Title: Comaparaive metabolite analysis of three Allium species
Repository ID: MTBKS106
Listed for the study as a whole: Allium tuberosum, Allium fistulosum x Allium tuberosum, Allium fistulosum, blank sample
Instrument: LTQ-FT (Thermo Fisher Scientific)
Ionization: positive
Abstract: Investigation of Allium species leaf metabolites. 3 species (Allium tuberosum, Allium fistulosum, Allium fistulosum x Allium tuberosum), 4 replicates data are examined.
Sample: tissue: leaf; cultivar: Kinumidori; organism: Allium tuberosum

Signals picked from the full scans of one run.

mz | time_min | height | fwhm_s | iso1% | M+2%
267.952 | 0.06 | 4.0e4 | 9 | - | -
814.973 | 0.19 | 2.0e4 | 9 | - | -
236.184 | 0.21 | 4.0e4 | 9 | - | -
376.039 | 0.26 | 9.0e4 | 20 | - | -
267.952 | 0.26 | 4.7e4 | 12 | - | -
236.184 | 0.29 | 5.2e4 | 11 | - | -
311.002 | 0.46 | 5.7e4 | 30 | - | -
311.992 | 0.46 | 1.8e4 | 26 | - | -
380.033 | 0.49 | 3.1e4 | 17 | 18 | -
236.185 | 0.54 | 5.0e4 | 14 | - | -
310.002 | 0.54 | 3.3e4 | 6 | - | -
376.039 | 0.56 | 9.5e4 | 26 | - | -
236.184 | 0.59 | 5.4e4 | 18 | - | -
811.380 | 0.66 | 3.8e4 | 32 | - | -
310.002 | 0.69 | 3.3e4 | 6 | - | -
553.931 | 0.81 | 1.9e4 | 27 | - | -
267.952 | 0.86 | 4.8e4 | 27 | - | -
380.033 | 0.97 | 4.1e4 | 32 | - | -
376.039 | 0.99 | 1.2e5 | 25 | 8 | -
265.954 | 0.99 | 9.3e4 | 18 | - | -
309.005 | 0.99 | 8.9e4 | 18 | - | -
307.997 | 0.99 | 4.9e4 | 44 | - | -
540.614 | 0.99 | 3.2e4 | 7 | - | -
816.972 | 0.99 | 2.6e4 | 15 | - | -
415.450 | 0.99 | 2.4e4 | 16 | - | -
415.199 | 0.99 | 2.4e4 | 9 | - | -
311.996 | 1.11 | 1.3e5 | 6 | - | -
309.005 | 1.11 | 5.3e4 | 7 | - | -
304.636 | 1.11 | 3.7e4 | 7 | - | -
540.614 | 1.14 | 3.4e4 | 10 | - | -
309.004 | 1.16 | 5.8e4 | 13 | - | -
311.001 | 1.16 | 5.7e4 | 25 | - | -
553.932 | 1.19 | 2.2e4 | 34 | - | -
380.033 | 1.21 | 2.8e4 | 27 | - | -
235.183 | 1.26 | 3.4e4 | 6 | - | -
309.994 | 1.29 | 3.0e4 | 20 | - | -
376.039 | 1.34 | 8.6e4 | 9 | - | -
309.006 | 1.34 | 4.6e4 | 13 | - | -
311.996 | 1.51 | 1.3e5 | 8 | - | -
818.969 | 1.59 | 2.0e4 | 45 | - | -
236.185 | 1.69 | 4.6e4 | 8 | - | -
311.991 | 1.69 | 1.9e4 | 14 | - | -
376.039 | 1.74 | 8.7e4 | 17 | - | -
265.954 | 1.74 | 7.1e4 | 9 | - | -
267.951 | 1.74 | 5.2e4 | 32 | - | -
553.932 | 1.74 | 2.6e4 | 7 | - | -
540.614 | 1.74 | 2.4e4 | 21 | - | -
811.343 | 1.74 | 2.2e4 | 6 | - | -
571.330 | 1.74 | 2.1e4 | 9 | - | -
816.972 | 1.77 | 2.5e4 | 23 | - | -
814.974 | 1.77 | 1.9e4 | 12 | - | -
236.184 | 1.84 | 4.7e4 | 5 | - | -
236.184 | 1.92 | 4.8e4 | 14 | - | -
610.276 | 1.97 | 1.1e5 | 23 | - | -
267.952 | 1.97 | 4.6e4 | 14 | - | -
380.033 | 2.04 | 2.8e4 | 11 | - | -
609.314 | 2.04 | 2.4e4 | 21 | - | -
609.231 | 2.04 | 1.9e4 | 9 | - | -
265.954 | 2.07 | 5.1e4 | 14 | - | -
236.184 | 2.14 | 4.7e4 | 15 | - | -
814.973 | 2.14 | 2.2e4 | 41 | - | -
811.378 | 2.17 | 2.9e4 | 12 | - | -
265.954 | 2.22 | 4.9e4 | 5 | - | -
236.184 | 2.22 | 4.6e4 | 14 | - | -
312.999 | 2.24 | 2.3e4 | 45 | - | -
311.002 | 2.32 | 5.2e4 | 9 | - | -
235.183 | 2.32 | 3.8e4 | 8 | - | -
307.997 | 2.32 | 3.7e4 | 48 | - | -
816.971 | 2.34 | 2.5e4 | 30 | - | -
267.951 | 2.44 | 4.4e4 | 8 | - | -
811.383 | 2.44 | 3.2e4 | 74 | - | -
610.276 | 2.57 | 1.1e5 | 48 | - | -
309.005 | 2.57 | 5.6e4 | 20 | - | -
267.951 | 2.60 | 4.8e4 | 18 | - | -
380.033 | 2.60 | 3.3e4 | 30 | - | -
236.184 | 2.67 | 4.8e4 | 14 | - | -
235.182 | 2.70 | 4.1e4 | 14 | - | -
236.185 | 2.80 | 4.2e4 | 6 | - | -
811.389 | 2.82 | 3.1e4 | 27 | - | -
814.973 | 2.82 | 1.9e4 | 21 | - | -
816.971 | 2.92 | 2.3e4 | 12 | 40 | -
376.039 | 2.97 | 9.0e4 | 56 | 13 | -
265.955 | 3.00 | 4.1e4 | 11 | - | -
267.951 | 3.10 | 4.6e4 | 15 | - | -
309.005 | 3.20 | 5.3e4 | 12 | - | -
309.994 | 3.20 | 2.7e4 | 24 | - | -
814.973 | 3.20 | 1.9e4 | 11 | - | -
610.276 | 3.22 | 1.1e5 | 26 | - | -
236.184 | 3.22 | 5.2e4 | 12 | - | -
267.951 | 3.25 | 4.2e4 | 15 | - | -
236.185 | 3.28 | 5.0e4 | 11 | - | -
380.033 | 3.33 | 2.8e4 | 20 | - | -
265.954 | 3.38 | 5.4e4 | 32 | 10 | -
814.971 | 3.45 | 2.0e4 | 8 | - | -
313.992 | 3.50 | 1.9e4 | 51 | - | -
376.039 | 3.53 | 8.7e4 | 45 | - | -
267.951 | 3.53 | 4.2e4 | 23 | - | -
380.033 | 3.53 | 3.1e4 | 14 | - | -
609.315 | 3.58 | 1.8e4 | 18 | - | -
236.184 | 3.65 | 5.2e4 | 23 | - | -
235.183 | 3.65 | 3.8e4 | 6 | - | -
814.972 | 3.65 | 2.4e4 | 14 | - | -
236.185 | 3.70 | 5.1e4 | 11 | - | -
380.033 | 3.70 | 3.1e4 | 12 | - | -
307.997 | 3.73 | 3.5e4 | 48 | - | -
309.004 | 3.81 | 4.3e4 | 6 | 18 | -
236.184 | 3.88 | 5.0e4 | 8 | - | -
816.971 | 3.88 | 2.6e4 | 20 | 34 | -
236.184 | 3.96 | 5.0e4 | 11 | - | -
265.954 | 4.01 | 5.4e4 | 30 | - | -
267.951 | 4.01 | 4.6e4 | 24 | - | -
811.378 | 4.01 | 4.3e4 | 45 | - | -
540.948 | 4.01 | 2.5e4 | 41 | - | -
376.039 | 4.03 | 8.8e4 | 20 | - | -
553.932 | 4.13 | 2.2e4 | 21 | - | -
1362.263 | 4.13 | 2.0e4 | 15 | - | -
309.991 | 4.13 | 1.9e4 | 19 | - | -
235.182 | 4.21 | 3.6e4 | 16 | - | -
236.184 | 4.33 | 4.7e4 | 20 | - | -
816.971 | 4.36 | 2.1e4 | 9 | 49 | -
380.034 | 4.38 | 2.6e4 | 8 | - | -
313.992 | 4.38 | 1.8e4 | 18 | - | -
265.954 | 4.46 | 5.4e4 | 21 | - | -
811.377 | 4.48 | 2.6e4 | 9 | - | -
311.001 | 4.51 | 5.0e4 | 15 | - | -
312.999 | 4.51 | 2.1e4 | 98 | - | -
609.315 | 4.56 | 2.3e4 | 11 | - | -
267.952 | 4.58 | 4.5e4 | 11 | - | -
376.039 | 4.61 | 9.5e4 | 44 | - | -
267.951 | 4.63 | 4.9e4 | 35 | - | -
235.183 | 4.66 | 3.6e4 | 7 | - | -
380.033 | 4.66 | 3.2e4 | 21 | - | -
265.954 | 4.73 | 6.5e4 | 24 | - | -
307.997 | 4.73 | 4.0e4 | 15 | - | -
308.005 | 4.73 | 3.9e4 | 6 | - | -
811.457 | 4.73 | 2.2e4 | 18 | - | -
313.992 | 4.73 | 2.1e4 | 20 | - | -
1081.227 | 4.73 | 1.8e4 | 50 | - | -
236.184 | 4.76 | 5.3e4 | 17 | - | -
309.004 | 4.81 | 4.8e4 | 15 | - | -
811.378 | 4.86 | 3.1e4 | 17 | - | -
609.314 | 4.93 | 2.2e4 | 15 | - | -
818.997 | 4.98 | 6.6e4 | 11 | - | -
235.179 | 4.98 | 4.7e4 | 23 | - | -
820.993 | 4.98 | 2.1e4 | 9 | - | -
376.039 | 5.01 | 9.8e4 | 17 | - | -
236.184 | 5.09 | 4.2e4 | 5 | - | -
814.974 | 5.09 | 2.1e4 | 23 | - | -
553.932 | 5.14 | 1.9e4 | 44 | - | -
311.002 | 5.16 | 5.7e4 | 20 | 11 | -
376.039 | 5.26 | 8.9e4 | 17 | - | -
816.971 | 5.26 | 2.0e4 | 12 | - | -
311.002 | 5.34 | 5.6e4 | 26 | - | -
235.178 | 5.36 | 2.9e4 | 14 | - | -
811.378 | 5.39 | 3.2e4 | 27 | - | -
610.276 | 5.51 | 1.1e5 | 24 | - | -
814.973 | 5.61 | 1.9e4 | 17 | 45 | -
553.932 | 5.71 | 1.9e4 | 27 | - | -
378.037 | 5.74 | 5.9e4 | 12 | - | -
313.993 | 5.74 | 1.9e4 | 17 | - | -
265.954 | 5.76 | 4.8e4 | 20 | - | -
267.951 | 5.84 | 4.4e4 | 21 | - | -
610.276 | 6.09 | 1.1e5 | 12 | - | -
267.951 | 6.09 | 4.3e4 | 10 | - | -
811.382 | 6.12 | 3.4e4 | 20 | - | -
415.450 | 6.12 | 2.4e4 | 4 | - | -
312.999 | 6.12 | 2.0e4 | 68 | - | -
540.948 | 6.12 | 1.8e4 | 29 | - | -
811.453 | 6.14 | 2.6e4 | 12 | - | -
490.176 | 6.23 | 7.4e4 | 7 | 10 | -
506.171 | 6.23 | 2.7e4 | 7 | - | -
345.139 | 6.23 | 2.4e4 | 7 | - | -
667.205 | 6.32 | 8.4e4 | 7 | - | -
657.244 | 6.32 | 4.4e4 | 9 | - | -
332.155 | 6.35 | 4.4e4 | 11 | - | -
505.084 | 6.35 | 3.4e4 | 9 | - | -
1139.649 | 6.35 | 1.9e4 | 12 | 67 | -
599.239 | 6.38 | 6.4e4 | 7 | - | -
315.093 | 6.38 | 2.2e4 | 9 | - | -
249.206 | 6.41 | 1.1e5 | 21 | 18 | -
368.027 | 6.41 | 5.0e4 | 7 | - | -
492.174 | 6.41 | 3.7e4 | 5 | - | -
350.290 | 6.41 | 2.2e4 | 9 | - | -
207.159 | 6.41 | 1.9e4 | 34 | - | -
323.074 | 6.44 | 1.3e5 | 7 | - | -
285.118 | 6.44 | 1.3e5 | 12 | - | -
1189.432 | 6.44 | 1.0e5 | 9 | 50 | -
462.164 | 6.44 | 9.1e4 | 5 | - | -
302.144 | 6.44 | 5.3e4 | 7 | - | -
255.107 | 6.47 | 2.9e4 | 7 | - | -
520.169 | 6.50 | 1.1e5 | 7 | - | -
157.097 | 6.50 | 6.0e4 | 7 | - | -
800.301 | 6.52 | 1.4e5 | 5 | - | -
364.269 | 6.52 | 1.0e5 | 8 | - | -
490.176 | 6.52 | 8.1e4 | 19 | - | -
1495.705 | 6.52 | 2.9e4 | 23 | - | -
702.235 | 6.52 | 1.9e4 | 14 | - | -
235.180 | 6.55 | 1.0e5 | 10 | - | -
847.292 | 6.58 | 9.5e4 | 8 | 32 | -
667.228 | 6.58 | 8.8e4 | 7 | - | -
